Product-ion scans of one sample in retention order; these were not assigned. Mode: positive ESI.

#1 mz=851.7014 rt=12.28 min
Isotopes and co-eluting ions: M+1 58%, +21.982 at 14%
**dominant, >70%** 184.0736
**trace, <10%** 86.0971,125.0002

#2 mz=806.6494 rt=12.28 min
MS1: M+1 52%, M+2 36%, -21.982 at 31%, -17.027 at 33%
**dominant, >70%** 806.6495
**major, 30-70%** 184.0736
**trace, <10%** 86.0970,125.0000,185.0773,186.0777,644.5969

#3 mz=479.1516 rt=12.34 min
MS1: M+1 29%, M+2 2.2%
**dominant, >70%** 97.0112
**trace, <10%** 479.1520

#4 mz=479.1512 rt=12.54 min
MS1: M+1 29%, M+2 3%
**dominant, >70%** 97.0112
**trace, <10%** 479.1512

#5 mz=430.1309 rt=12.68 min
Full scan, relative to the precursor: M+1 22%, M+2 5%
**dominant, >70%** 97.0112
**trace, <10%** 430.1315

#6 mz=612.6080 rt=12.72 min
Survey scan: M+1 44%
**dominant, >70%** 264.2688
**trace, <10%** 215.0344,612.6096

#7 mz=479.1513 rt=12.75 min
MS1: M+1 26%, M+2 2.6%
**dominant, >70%** 97.0111
**trace, <10%** 479.1516

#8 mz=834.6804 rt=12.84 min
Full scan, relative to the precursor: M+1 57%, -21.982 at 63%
**dominant, >70%** 834.6802
**minor, 10-30%** 184.0735
**trace, <10%** 60.9375,60.9408,86.0971,121.1020,125.0002,159.1173,185.0767,203.0529,654.6127,672.6257,702.1116,794.3483

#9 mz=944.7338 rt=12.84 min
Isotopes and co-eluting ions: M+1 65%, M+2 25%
**dominant, >70%** 74.0607
**trace, <10%** 74.0969

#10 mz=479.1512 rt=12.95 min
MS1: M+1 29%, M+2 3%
**dominant, >70%** 97.0112
**trace, <10%** 479.1508

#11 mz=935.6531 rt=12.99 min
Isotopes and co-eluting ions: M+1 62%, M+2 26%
**dominant, >70%** 184.0736,215.2021
**major, 30-70%** 215.1783
**minor, 10-30%** 215.2245,215.2357,331.2676
**trace, <10%** 113.0123,123.1174,330.2247,358.8622

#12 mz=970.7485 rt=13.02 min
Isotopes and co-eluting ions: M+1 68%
**dominant, >70%** 74.0607
**trace, <10%** 100.1126

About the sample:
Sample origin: Danio rerio
Instrument: Thermo Q Exactive HF-X Orbitrap
This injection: time: 4 weeks; material: muscle; method: reversed phase C18, positive/negative switching, lipidomics; genotype: wild type; chromatography: Reversed phase; ACQUITY UPLC BEH C18 (100 x 2.1mm,1.7um)
Project: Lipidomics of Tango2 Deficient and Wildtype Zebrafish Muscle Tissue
